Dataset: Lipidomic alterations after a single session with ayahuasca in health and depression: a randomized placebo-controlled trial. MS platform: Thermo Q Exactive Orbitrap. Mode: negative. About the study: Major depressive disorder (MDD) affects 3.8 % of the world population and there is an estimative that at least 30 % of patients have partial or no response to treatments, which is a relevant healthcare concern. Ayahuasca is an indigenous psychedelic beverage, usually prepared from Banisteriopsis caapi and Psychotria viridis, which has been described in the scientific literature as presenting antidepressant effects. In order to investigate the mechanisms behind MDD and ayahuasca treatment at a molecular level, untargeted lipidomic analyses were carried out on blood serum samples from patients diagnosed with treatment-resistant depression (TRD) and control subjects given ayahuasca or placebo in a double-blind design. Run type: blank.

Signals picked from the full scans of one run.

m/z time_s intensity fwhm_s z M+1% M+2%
517.2797 495 1.2e5 5 - - -
313.1294 495 1.1e5 6 - - -
197.9630 495 1.0e5 6 - - -
474.8525 495 1.4e5 7 - - -
408.2864 495 1.3e5 18 - - -
557.2990 495 1.2e5 18 - - -
396.9834 495 1.1e5 12 - - -
209.0043 495 1.1e5 8 - - -
159.1025 495 1.0e5 10 - - -
253.2173 496 2.9e5 25 - - -
283.1917 496 1.5e5 15 - - -
173.0818 496 1.3e5 14 - - -
318.0367 497 2.7e5 20 - - -
445.2677 497 2.4e5 4 - - -
532.2864 497 1.9e5 15 - - -
466.0411 497 1.8e5 11 - - -
227.1652 497 1.6e5 17 - - -
597.2550 497 1.3e5 21 - - -
246.9940 497 1.1e5 9 - - -
389.1817 497 1.1e5 5 - - -
407.1864 497 1.0e5 6 - - -
671.2963 497 1.7e5 9 - - -
291.0072 497 1.6e5 4 - - -
284.0301 497 1.6e5 20 - - -
259.1552 497 1.2e5 9 - - -
285.0262 498 1.6e5 30 - - -
592.3206 498 1.4e5 8 - - -
463.3280 498 1.3e5 8 - - -
358.9455 498 1.2e5 3 - - -
466.5834 498 1.2e5 6 - - -
117.0723 498 9.8e4 14 - - -
846.6180 499 3.2e5 81 - - -
466.3373 499 2.8e5 7 - - -
248.0800 499 2.2e5 12 - - -
229.1078 499 2.2e5 6 - - -
691.3393 499 1.9e5 10 - - -
377.0032 499 1.9e5 19 - - -
224.0233 499 1.4e5 9 - - -
276.9431 499 1.4e5 5 - - -
126.9871 499 1.4e5 18 - - -
397.3314 499 1.2e5 12 - - -
312.2988 499 1.2e5 6 - - -
375.2026 499 1.2e5 14 - - -
122.0328 499 1.1e5 23 - - -
371.2078 499 1.1e5 4 - - -
299.1864 499 1.0e5 6 - - -
217.0131 500 3.1e5 18 - - -
299.1496 500 2.5e5 4 - - -
731.4768 500 2.3e5 12 - - -
565.2675 500 2.2e5 33 - - -
517.3007 500 1.5e5 10 - - -
359.2077 500 2.3e5 12 - - -
855.5917 500 2.1e5 8 - - -
663.5277 500 2.0e5 5 - - -
676.2924 500 1.5e5 4 - - -
562.2900 500 1.0e5 8 - - -
311.2953 501 4.1e5 46 - - -
126.9050 501 2.3e5 22 - - -
473.2804 501 2.0e5 7 - - -
118.9181 501 1.8e5 7 - - -
315.1449 501 1.5e5 12 - - -
333.1553 501 1.1e5 5 - - -
116.9725 502 4.4e5 42 - - -
465.0341 502 3.6e5 7 - - -
264.1605 502 2.8e5 14 - - -
495.3446 502 2.2e5 11 - - -
315.1810 502 1.6e5 6 - - -
484.3135 502 1.4e5 6 - - -
465.5673 503 3.5e5 11 - - -
381.3374 503 2.8e5 27 - - -
274.9618 503 1.2e5 4 - - -
465.5827 503 3.3e5 11 - - -
267.2330 503 2.6e5 7 - - -
697.3263 503 1.4e5 12 - - -
241.1806 503 1.1e5 5 - - -
548.3136 504 3.2e5 15 - - -
228.2048 504 2.8e5 80 - - -
141.0117 504 2.8e5 9 - - -
557.2992 504 2.0e5 6 - - -
509.3341 504 1.7e5 9 - - -
314.9798 504 1.6e5 6 - - -
283.1914 504 1.5e5 15 - - -
390.2961 504 1.4e5 7 - - -
283.1551 504 1.4e5 12 - - -
229.1443 504 1.3e5 22 - - -
225.1496 504 1.0e5 5 - - -
391.3053 505 3.9e5 24 - - -
717.4621 505 2.3e5 9 - - -
466.4332 505 2.0e5 17 - - -
390.9142 505 1.6e5 9 - - -
423.2595 505 1.6e5 4 - - -
437.0253 505 1.5e5 5 - - -
331.1761 505 1.3e5 11 - - -
223.0279 505 1.3e5 4 - - -
173.1181 505 1.3e5 6 - - -
280.2361 505 2.3e5 15 - - -
273.1344 505 2.2e5 11 - - -
243.1602 505 1.8e5 6 - - -
209.0043 505 1.5e5 9 - - -
504.2167 506 3.6e5 6 - - -
460.3303 506 2.9e5 17 - - -
140.9721 506 1.9e5 32 - - -
543.3207 506 1.7e5 30 - - -
141.0243 506 1.6e5 9 - - -
168.0196 506 1.5e5 7 - - -
306.0265 506 1.4e5 5 - - -
363.0426 506 1.4e5 10 - - -
625.2861 506 1.4e5 5 - - -
461.2403 506 1.3e5 8 - - -
259.1185 506 1.3e5 7 - - -
521.2771 507 3.6e5 54 - - -
412.8957 507 1.5e5 7 - - -
569.2214 507 1.0e5 6 - - -
134.8651 507 9.6e4 12 - - -
282.2520 508 2.1e5 12 - - -
535.4716 508 1.8e5 9 - - -
389.1821 508 1.5e5 4 - - -
563.2346 508 2.8e5 5 - - -
302.9989 508 1.8e5 23 - - -
298.1566 508 1.7e5 12 - - -
239.1287 508 1.5e5 35 - - -
627.3400 508 1.2e5 6 - - -
478.3256 509 2.6e5 14 - - -
434.8603 509 1.9e5 14 - - -
517.3013 509 1.6e5 16 - - -
393.2671 509 1.6e5 19 - - -
392.9051 509 1.6e5 7 - - -
358.9459 509 1.5e5 5 - - -
113.0608 509 1.5e5 40 - - -
227.1288 509 1.2e5 4 - - -
312.2984 509 1.0e5 6 - - -
492.2466 510 3.5e5 44 - - -
522.2383 510 2.7e5 41 - - -
315.1450 510 2.4e5 12 - - -
551.3427 510 1.9e5 6 - - -
311.9015 510 1.4e5 9 - - -
137.0274 510 4.1e5 26 - - -
407.2648 510 3.1e5 24 - - -
434.9331 510 1.3e5 10 - - -
241.1445 511 1.9e5 19 - - -
442.9791 511 1.4e5 12 - - -
647.5109 512 4.5e5 9 - - -
391.3154 512 3.8e5 37 - - -
217.0136 512 3.7e5 12 - - -
691.3386 512 2.9e5 6 - - -
257.2394 512 2.2e5 26 - - -
593.5151 512 2.1e5 14 - - -
299.1496 512 2.1e5 17 - - -
487.2091 512 1.9e5 23 - - -
141.0620 512 1.8e5 34 - - -
694.2461 512 1.6e5 4 - - -
847.6239 512 1.6e5 9 - - -
633.4939 512 1.5e5 7 - - -
341.1958 512 1.4e5 12 - - -
259.1554 512 1.3e5 12 - - -
299.1864 512 1.2e5 9 - - -
211.1338 513 2.0e5 35 - - -
203.0291 513 1.8e5 7 - - -
336.9097 513 1.6e5 52 - - -
539.4662 513 1.4e5 8 - - -
375.1663 513 1.4e5 15 - - -
183.0047 513 1.1e5 4 - - -
495.3372 513 3.8e5 9 - - -
331.1396 513 2.4e5 15 - - -
300.0811 513 1.9e5 9 - - -
765.2853 513 1.8e5 3 - - -
659.5499 514 4.2e5 18 - - -
487.2896 514 3.7e5 27 - - -
202.0295 514 2.9e5 8 - - -
586.3334 514 2.7e5 25 - - -
215.0098 514 2.5e5 58 - - -
463.2928 514 2.3e5 32 - - -
663.5287 514 2.0e5 23 - - -
423.2598 514 1.9e5 9 - - -
383.3162 514 1.8e5 7 - - -
243.1236 514 1.7e5 41 - - -
685.5997 514 1.7e5 19 - - -
375.2028 514 1.6e5 11 - - -
408.2857 514 1.6e5 11 - - -
183.0329 514 1.6e5 35 - - -
255.1237 514 1.5e5 17 - - -
285.2071 514 1.4e5 14 - - -
532.2861 515 2.7e5 20 - - -
203.0295 515 2.4e5 3 - - -
237.9926 515 2.1e5 28 - - -
407.2937 515 2.0e5 7 - - -
387.2740 515 1.6e5 14 - - -
387.3291 515 1.5e5 6 - - -
418.3256 515 1.3e5 6 - - -
298.2464 515 1.0e5 7 - - -
445.2668 515 3.6e5 12 - - -
287.0446 515 2.4e5 4 - - -
101.0607 515 2.0e5 78 - - -
495.3174 515 1.8e5 11 - - -
213.0153 515 1.7e5 20 - - -
197.9631 515 1.6e5 5 - - -
264.9461 515 1.6e5 5 - - -
162.0195 515 1.6e5 16 - - -
661.5503 515 1.5e5 6 - - -
545.0145 517 1.3e5 6 - - -
